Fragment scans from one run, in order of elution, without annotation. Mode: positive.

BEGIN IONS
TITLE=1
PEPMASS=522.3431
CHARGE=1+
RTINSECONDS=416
81.070 2
91.054 2
93.070 5
109.065 2
110.097 50
416.317 8
434.327 17
486.321 5
504.334 19
522.344 100
END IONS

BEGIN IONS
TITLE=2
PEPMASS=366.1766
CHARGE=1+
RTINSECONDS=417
101.060 100
257.154 5
285.149 7
303.159 9
313.144 5
331.155 14
331.191 6
349.165 15
END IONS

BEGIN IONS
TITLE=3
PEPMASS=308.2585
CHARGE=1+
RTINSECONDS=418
84.081 7
86.060 8
87.044 19
98.060 18
102.055 11
104.071 74
116.071 48
152.107 6
166.159 5
170.118 50
172.133 46
184.133 22
238.180 37
240.196 90
308.259 100
END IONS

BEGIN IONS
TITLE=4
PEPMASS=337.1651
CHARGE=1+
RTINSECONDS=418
107.086 14
109.101 14
119.086 16
121.101 12
133.101 14
157.102 13
159.117 15
171.117 14
173.132 13
185.133 13
213.128 30
227.143 14
231.139 24
245.154 18
255.138 13
259.133 100
273.149 30
291.159 15
301.143 31
319.154 64
319.190 17
337.163 40
END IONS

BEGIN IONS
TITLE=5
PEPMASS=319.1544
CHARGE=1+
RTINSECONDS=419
95.086 20
107.086 20
109.101 26
133.101 18
145.101 25
157.101 22
159.117 17
171.117 22
185.133 19
199.112 22
213.128 34
227.143 25
241.123 43
245.081 18
255.138 43
259.133 38
273.149 31
283.133 20
283.169 18
301.144 73
301.180 40
319.153 100
END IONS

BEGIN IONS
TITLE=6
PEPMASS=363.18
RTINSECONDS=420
81.070 11
95.086 13
115.076 100
119.086 12
129.018 64
145.102 12
157.014 16
157.102 13
159.118 11
161.097 11
163.112 11
185.081 14
257.154 11
271.170 12
281.154 14
285.148 13
299.164 25
303.159 11
317.175 18
327.160 20
345.170 39
363.179 77
END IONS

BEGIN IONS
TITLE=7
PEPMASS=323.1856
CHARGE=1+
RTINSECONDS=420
107.086 9
119.086 10
125.060 10
133.101 10
135.080 9
145.101 10
157.101 10
159.117 10
163.075 14
167.071 10
191.070 16
207.102 17
209.081 97
247.133 33
249.112 30
259.133 9
259.169 12
265.143 27
287.163 15
305.137 11
305.173 29
323.184 100
END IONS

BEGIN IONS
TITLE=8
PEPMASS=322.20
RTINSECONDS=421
109.065 1
111.081 2
121.065 16
124.076 9
138.092 5
154.123 2
164.107 2
168.102 1
178.123 2
192.139 4
208.134 2
220.134 7
222.149 2
238.144 3
248.164 1
278.175 1
286.180 5
304.161 1
304.191 27
305.138 3
305.174 1
322.202 100
END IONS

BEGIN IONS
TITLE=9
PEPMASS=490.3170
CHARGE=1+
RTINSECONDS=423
81.070 6
93.070 7
95.086 4
107.086 4
109.065 4
110.097 81
119.086 4
123.081 3
416.319 9
472.306 35
490.318 100
END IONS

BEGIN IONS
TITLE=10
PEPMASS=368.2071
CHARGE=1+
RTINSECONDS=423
101.060 100
107.086 5
112.112 60
145.101 6
157.101 6
173.133 5
245.154 9
259.170 7
269.154 7
273.149 6
287.164 36
291.159 7
305.139 6
305.175 17
315.159 17
315.197 7
319.154 6
333.133 6
333.170 43
333.206 6
351.144 10
351.181 27
END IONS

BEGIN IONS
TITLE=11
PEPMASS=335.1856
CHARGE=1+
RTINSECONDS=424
81.070 22
85.065 22
95.086 20
107.086 28
119.086 27
123.081 23
133.101 23
145.101 26
157.101 25
159.117 27
173.096 24
187.112 23
243.139 21
257.153 26
271.136 23
271.169 38
289.144 27
289.180 22
299.164 33
317.138 35
317.175 48
335.185 100
END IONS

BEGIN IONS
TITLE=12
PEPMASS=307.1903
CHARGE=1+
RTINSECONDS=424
107.086 18
109.065 24
109.101 18
119.086 19
123.081 23
145.101 16
151.076 100
159.117 22
173.133 16
187.112 23
189.128 34
205.123 23
207.138 45
229.123 17
231.138 34
243.138 20
249.149 26
261.149 19
271.170 24
289.144 27
289.180 44
307.190 90
END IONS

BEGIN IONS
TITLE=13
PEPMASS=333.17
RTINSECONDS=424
105.070 19
107.086 22
119.086 17
145.102 21
157.101 17
159.117 19
171.117 19
173.133 32
185.133 31
187.149 17
227.144 22
227.180 19
241.159 20
243.175 26
255.137 17
259.171 18
269.154 37
273.150 20
287.164 37
315.159 51
315.196 23
333.169 100
END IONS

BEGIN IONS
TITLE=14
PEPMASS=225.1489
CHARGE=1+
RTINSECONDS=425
81.070 6
85.065 7
93.070 6
95.086 10
99.044 6
105.070 5
107.086 13
109.101 100
113.060 6
119.086 6
121.101 17
127.112 6
131.086 7
147.117 21
149.096 29
161.133 8
165.128 12
167.107 4
171.117 5
189.128 16
207.138 18
225.149 31
END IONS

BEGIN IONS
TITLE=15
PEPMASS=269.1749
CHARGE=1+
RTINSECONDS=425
95.086 31
97.065 35
107.086 69
109.065 27
109.101 24
119.085 25
121.101 29
125.060 25
125.096 24
133.101 27
135.081 28
149.097 30
167.107 63
173.133 26
177.091 27
191.107 28
191.144 30
193.122 25
207.138 49
219.138 26
233.154 44
251.164 100
END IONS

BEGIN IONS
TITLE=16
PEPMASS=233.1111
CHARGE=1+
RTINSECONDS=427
83.086 3
151.033 65
233.111 100
END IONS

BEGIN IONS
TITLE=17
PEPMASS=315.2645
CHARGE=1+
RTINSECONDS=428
81.070 5
93.070 4
95.086 6
107.086 4
119.086 5
123.081 5
133.101 4
155.143 4
173.165 9
212.201 100
269.154 7
283.108 5
297.185 5
297.253 4
END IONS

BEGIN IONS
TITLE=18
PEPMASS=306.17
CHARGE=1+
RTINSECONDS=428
81.071 5
93.070 11
105.070 6
147.044 6
151.076 9
193.159 4
197.133 7
207.117 7
215.143 7
221.154 8
225.128 32
239.165 5
243.138 28
271.133 31
289.143 100
306.169 7
END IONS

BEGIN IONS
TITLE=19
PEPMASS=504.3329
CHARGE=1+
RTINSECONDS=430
81.070 5
93.070 5
95.086 4
105.070 4
109.065 4
110.097 89
135.081 4
430.332 8
486.323 30
504.334 100
END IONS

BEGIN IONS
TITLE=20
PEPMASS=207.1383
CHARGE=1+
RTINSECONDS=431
85.029 14
93.070 20
105.070 24
107.086 34
109.065 24
109.101 60
119.086 32
121.101 26
123.081 29
123.117 17
133.101 18
147.081 19
147.117 66
149.096 36
151.076 75
161.096 20
161.133 37
165.128 68
171.117 15
179.143 26
189.128 74
207.138 100
END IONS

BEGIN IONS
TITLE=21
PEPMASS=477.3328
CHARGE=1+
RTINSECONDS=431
81.070 7
89.060 6
93.070 8
95.086 8
97.065 7
99.044 7
107.086 8
109.101 7
119.086 6
121.065 7
121.101 8
123.081 6
135.081 7
145.102 7
159.118 6
365.244 6
411.302 8
423.301 16
429.310 9
441.313 28
459.322 92
477.334 100
END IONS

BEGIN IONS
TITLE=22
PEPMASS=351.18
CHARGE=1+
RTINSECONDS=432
95.086 40
99.044 34
101.060 100
107.086 41
119.086 44
121.101 36
133.101 38
135.080 36
145.101 44
149.096 32
157.102 33
159.117 32
171.117 36
185.133 35
245.154 36
273.149 38
287.165 63
315.159 57
315.196 36
333.169 77
333.206 34
351.179 95
END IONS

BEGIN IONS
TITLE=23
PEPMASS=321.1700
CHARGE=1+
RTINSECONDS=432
95.086 23
105.070 21
107.086 35
109.065 21
119.086 21
121.101 23
133.101 24
145.101 24
147.117 21
161.097 20
171.117 21
187.112 21
221.154 25
243.138 27
257.154 46
261.149 20
275.165 36
285.149 31
285.185 20
303.159 56
303.195 28
321.169 100
END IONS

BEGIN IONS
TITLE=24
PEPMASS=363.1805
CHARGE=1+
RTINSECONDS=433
87.044 46
93.070 18
95.086 19
105.070 17
107.086 20
109.065 21
119.086 22
145.102 22
155.071 30
157.102 18
171.117 23
197.132 17
271.169 26
281.153 19
285.149 22
299.164 37
303.160 20
317.174 34
327.159 39
345.170 59
345.207 18
363.180 100
END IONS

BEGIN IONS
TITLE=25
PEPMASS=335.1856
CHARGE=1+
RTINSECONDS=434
95.086 21
107.086 23
109.065 20
119.086 26
121.101 22
133.101 22
145.101 24
157.101 29
159.117 21
171.117 23
173.097 21
185.133 20
187.112 22
243.139 22
257.153 22
271.170 40
289.180 29
299.164 32
317.139 21
317.175 55
317.212 26
335.185 100
END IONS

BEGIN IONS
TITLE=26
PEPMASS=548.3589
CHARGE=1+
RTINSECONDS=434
81.070 5
89.060 5
95.049 5
95.086 4
97.065 4
105.070 5
107.086 5
109.065 5
109.101 4
119.086 4
121.101 5
123.081 4
128.107 11
133.086 10
133.101 6
135.081 4
145.102 5
149.097 4
161.096 4
513.211 4
530.348 4
548.362 100
END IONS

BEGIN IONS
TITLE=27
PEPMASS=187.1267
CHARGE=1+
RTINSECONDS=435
83.086 21
88.022 100
142.069 5
187.127 48
END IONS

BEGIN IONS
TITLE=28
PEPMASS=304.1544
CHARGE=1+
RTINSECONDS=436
95.086 4
147.044 24
149.060 16
177.092 4
195.118 5
197.133 14
223.112 100
225.128 40
237.112 4
241.123 27
255.123 6
263.127 4
269.117 55
286.150 7
287.128 93
304.156 24
END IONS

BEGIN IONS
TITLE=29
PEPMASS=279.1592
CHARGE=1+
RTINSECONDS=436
93.070 27
95.086 23
105.070 22
107.086 23
109.065 20
119.086 22
121.101 22
123.081 29
131.086 20
133.102 20
145.101 30
149.023 27
159.081 20
159.117 30
173.133 32
201.128 23
215.143 25
219.138 36
233.154 37
243.139 28
261.149 60
279.159 100
END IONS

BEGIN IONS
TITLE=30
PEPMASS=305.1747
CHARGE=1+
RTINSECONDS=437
93.070 16
107.086 20
109.065 23
119.086 20
129.018 29
133.101 16
145.102 22
157.101 20
159.117 24
171.117 21
185.133 22
187.113 16
199.148 18
227.143 19
241.159 21
245.154 27
259.169 26
263.165 23
269.154 26
287.128 19
287.164 52
305.174 100
END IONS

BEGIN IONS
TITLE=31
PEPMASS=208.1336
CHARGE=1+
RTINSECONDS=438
84.960 39
100.076 9
102.970 8
120.981 3
125.987 6
135.044 75
143.997 15
208.133 100
END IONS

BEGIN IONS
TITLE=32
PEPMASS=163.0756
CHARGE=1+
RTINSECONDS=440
105.034 100
133.029 5
163.076 35
END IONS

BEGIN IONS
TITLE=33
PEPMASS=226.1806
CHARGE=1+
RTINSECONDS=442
79.055 7
81.070 28
83.086 24
84.960 7
93.070 12
95.086 26
97.101 13
100.112 28
107.086 20
121.101 18
124.112 8
127.076 51
149.132 7
162.007 10
163.148 30
173.133 9
180.175 68
181.159 13
198.186 10
208.053 10
208.171 10
226.182 100
END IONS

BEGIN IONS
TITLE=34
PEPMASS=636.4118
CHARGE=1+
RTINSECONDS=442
95.049 2
112.112 7
128.107 5
133.086 2
156.103 4
308.260 7
582.382 2
600.389 16
618.401 46
636.413 100
END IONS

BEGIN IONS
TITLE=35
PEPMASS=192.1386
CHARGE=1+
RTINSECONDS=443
100.076 15
119.049 71
192.138 100
END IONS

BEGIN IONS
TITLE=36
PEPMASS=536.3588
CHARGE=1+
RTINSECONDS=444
81.070 3
91.055 5
93.070 9
95.049 2
95.086 3
99.044 5
105.070 5
107.086 2
109.065 6
110.097 44
121.065 2
121.102 5
133.101 2
145.102 3
203.109 3
215.108 3
430.332 3
448.343 12
500.338 4
501.205 5
518.350 15
536.361 100
END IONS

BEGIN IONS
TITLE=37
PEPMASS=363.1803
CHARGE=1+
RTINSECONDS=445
95.086 13
107.086 15
109.065 10
109.101 10
115.076 34
119.086 14
129.018 14
133.101 11
145.102 14
157.101 11
159.117 11
173.133 11
257.155 11
267.138 11
271.170 11
281.154 11
285.148 11
299.164 37
317.176 21
327.160 19
345.170 32
363.180 100
END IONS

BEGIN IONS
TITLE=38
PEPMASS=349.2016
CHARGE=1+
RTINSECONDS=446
95.086 22
105.070 20
107.086 23
109.065 19
119.086 25
133.102 20
135.081 20
145.102 21
157.101 20
171.117 19
173.096 20
187.112 19
229.123 21
243.138 29
257.154 22
285.149 31
285.185 25
303.160 25
313.180 27
331.154 34
331.191 48
349.200 100
END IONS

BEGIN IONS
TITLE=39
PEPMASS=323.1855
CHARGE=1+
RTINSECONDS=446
81.070 35
95.086 41
105.070 43
107.086 46
109.065 37
119.086 41
121.101 50
145.101 35
149.097 35
157.101 37
159.117 49
161.097 43
175.112 36
203.108 39
217.123 41
245.118 35
245.154 46
259.169 58
287.164 70
305.138 45
305.175 88
323.185 100
END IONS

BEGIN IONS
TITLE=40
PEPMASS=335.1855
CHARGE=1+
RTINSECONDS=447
81.070 22
83.049 19
93.070 20
95.086 24
107.086 28
109.065 25
119.086 25
123.081 22
133.101 22
145.102 24
157.102 25
159.117 24
171.117 20
187.112 19
229.123 20
257.153 20
271.170 40
289.180 19
299.164 31
317.138 21
317.175 59
335.187 100
END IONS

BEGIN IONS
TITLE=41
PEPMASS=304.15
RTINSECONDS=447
147.044 53
149.060 16
152.144 7
173.060 5
197.133 8
208.089 5
223.112 87
225.128 13
241.123 45
262.982 9
269.117 48
287.128 100
END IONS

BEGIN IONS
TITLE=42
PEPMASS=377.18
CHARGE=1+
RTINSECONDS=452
81.070 49
87.044 63
93.070 45
95.086 46
101.060 41
105.070 49
107.086 64
109.065 51
133.101 45
135.080 47
145.102 53
157.101 43
159.117 42
161.096 42
183.117 44
239.143 41
285.149 45
313.180 46
341.175 56
345.170 41
359.148 46
359.186 100
END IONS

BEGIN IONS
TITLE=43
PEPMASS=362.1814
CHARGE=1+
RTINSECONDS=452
111.044 9
155.070 51
173.081 37
217.107 24
327.159 4
345.155 100
END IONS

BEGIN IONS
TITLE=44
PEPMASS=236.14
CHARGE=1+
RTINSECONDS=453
159.065 15
218.122 1
218.156 1
221.120 1
236.144 100
END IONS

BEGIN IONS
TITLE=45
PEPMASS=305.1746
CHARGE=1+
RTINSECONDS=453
93.070 11
95.086 12
107.086 12
109.065 12
119.086 12
121.101 11
129.018 21
145.101 13
157.102 18
159.117 15
171.117 15
185.132 12
199.148 13
203.107 12
224.116 11
227.143 14
241.159 16
245.154 20
259.169 19
269.154 18
287.164 47
305.174 100
END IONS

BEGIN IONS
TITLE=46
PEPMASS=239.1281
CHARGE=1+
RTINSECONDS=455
83.049 12
105.034 100
107.086 8
109.101 11
117.055 9
119.086 10
121.101 9
123.081 9
133.101 11
137.096 9
149.060 22
151.112 8
161.096 10
163.076 70
163.112 10
175.112 9
179.107 24
193.123 10
197.118 24
221.117 13
221.153 9
239.128 31
END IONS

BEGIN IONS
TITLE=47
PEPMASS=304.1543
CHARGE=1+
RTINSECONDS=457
147.044 61
149.060 13
173.060 5
175.016 46
197.096 5
197.133 13
208.089 5
223.112 100
225.128 5
231.078 38
241.123 48
251.107 6
269.117 82
287.128 95
304.155 8
END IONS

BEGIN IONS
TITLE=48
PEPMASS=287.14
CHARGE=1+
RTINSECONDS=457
147.044 18
149.060 4
159.117 4
175.016 100
208.089 5
223.112 24
231.078 23
241.123 9
269.118 7
269.152 4
END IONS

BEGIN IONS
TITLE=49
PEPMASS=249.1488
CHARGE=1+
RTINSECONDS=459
83.086 8
95.049 99
107.086 10
111.081 14
119.086 10
133.101 14
137.096 8
145.101 10
147.117 7
153.091 10
157.101 7
161.096 8
161.133 7
185.133 7
189.091 8
189.128 12
191.107 7
203.143 11
207.138 12
213.128 6
231.138 22
249.148 100
END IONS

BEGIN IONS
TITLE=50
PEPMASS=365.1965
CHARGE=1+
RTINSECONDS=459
81.070 29
93.070 26
95.086 39
105.070 25
107.086 32
109.065 29
119.086 33
121.101 25
133.101 36
145.101 32
149.097 25
157.101 31
159.117 30
171.117 30
173.096 25
173.133 25
217.123 29
283.170 38
301.180 39
329.175 51
347.186 67
365.195 100
END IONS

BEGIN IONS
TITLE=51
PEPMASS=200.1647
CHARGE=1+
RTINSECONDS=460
79.054 7
81.070 97
83.086 8
85.065 51
91.054 10
93.070 5
95.086 100
97.065 8
99.081 9
105.070 15
107.086 8
119.086 15
121.101 15
123.117 17
137.133 9
147.117 60
165.128 42
183.138 19
200.164 8
END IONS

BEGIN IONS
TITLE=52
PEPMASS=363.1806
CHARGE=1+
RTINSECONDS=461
81.070 15
95.086 29
105.070 14
107.086 18
109.065 16
115.075 24
119.086 17
121.101 14
131.085 14
157.101 25
161.096 15
171.117 18
225.128 15
271.170 16
281.153 15
285.148 19
299.164 22
317.175 26
327.159 24
345.169 37
345.207 17
363.179 100
END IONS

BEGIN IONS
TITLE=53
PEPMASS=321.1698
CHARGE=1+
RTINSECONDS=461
81.070 20
91.055 25
95.086 25
107.086 25
119.086 23
123.081 19
133.101 26
147.117 20
159.118 22
161.097 21
173.133 20
201.128 19
215.144 20
243.138 21
257.153 35
261.149 23
275.165 28
285.151 25
285.185 22
303.159 56
303.195 27
321.169 100
END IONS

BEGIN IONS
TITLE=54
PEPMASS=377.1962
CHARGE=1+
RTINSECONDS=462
81.070 20
93.070 19
95.049 18
95.086 18
105.070 19
107.086 17
109.065 16
119.086 17
131.086 16
133.101 17
135.081 16
145.101 21
149.096 19
157.101 18
159.117 15
169.102 16
183.117 15
313.179 21
341.175 17
359.185 42
359.223 17
377.195 100
END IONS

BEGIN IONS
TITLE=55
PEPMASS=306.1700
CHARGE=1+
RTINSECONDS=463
93.070 14
105.070 6
107.086 4
147.044 6
151.076 23
197.133 5
207.117 8
225.128 20
243.138 27
271.133 12
289.143 100
END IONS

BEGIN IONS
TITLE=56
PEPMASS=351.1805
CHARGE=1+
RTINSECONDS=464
95.086 53
107.086 55
109.065 51
119.086 62
121.101 53
133.101 60
135.080 47
145.101 62
147.117 50
149.096 47
157.101 49
159.117 62
171.117 59
173.096 50
273.148 49
287.164 57
287.200 46
305.198 57
315.196 58
333.169 72
333.206 54
351.179 100
END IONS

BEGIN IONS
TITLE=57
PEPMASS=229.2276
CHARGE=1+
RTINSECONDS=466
85.101 12
158.191 88
182.191 9
200.201 31
211.217 8
212.201 60
229.228 100
END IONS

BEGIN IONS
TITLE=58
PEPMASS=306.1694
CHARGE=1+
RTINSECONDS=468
81.070 5
93.070 25
105.070 10
107.086 9
121.065 5
123.080 4
143.086 5
147.044 7
149.060 6
151.076 47
155.086 4
197.133 11
199.148 5
207.117 14
225.128 40
243.138 66
271.133 43
289.143 100
306.171 8
END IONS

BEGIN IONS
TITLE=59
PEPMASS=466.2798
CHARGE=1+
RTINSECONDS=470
84.045 9
102.055 14
115.076 12
124.076 8
129.018 5
142.086 7
222.150 5
234.149 10
448.270 100
466.281 68
END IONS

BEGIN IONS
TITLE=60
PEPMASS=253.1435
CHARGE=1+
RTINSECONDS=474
81.070 5
85.065 6
109.065 14
111.081 4
113.060 4
127.075 18
151.076 13
169.086 8
179.070 26
197.081 61
207.138 100
217.123 5
221.117 6
235.133 10
253.144 71
END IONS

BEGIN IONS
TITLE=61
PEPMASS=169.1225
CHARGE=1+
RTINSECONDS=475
81.070 9
91.054 11
93.070 100
105.070 15
107.086 11
109.101 8
111.080 23
123.117 11
133.101 48
151.112 13
END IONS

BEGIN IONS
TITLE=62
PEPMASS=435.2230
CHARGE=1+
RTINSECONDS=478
115.075 100
129.018 25
139.003 4
157.013 12
183.065 9
185.081 11
END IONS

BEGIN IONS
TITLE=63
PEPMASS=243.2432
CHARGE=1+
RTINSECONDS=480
85.101 8
158.191 100
196.206 11
213.039 15
214.217 7
225.233 6
226.217 41
228.063 21
243.243 81
END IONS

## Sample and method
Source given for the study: environmental samples
MS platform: Q Exactive
Material: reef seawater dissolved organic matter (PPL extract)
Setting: coral reef, Moorea
Extract: solid-phase extraction (PPL)
Study: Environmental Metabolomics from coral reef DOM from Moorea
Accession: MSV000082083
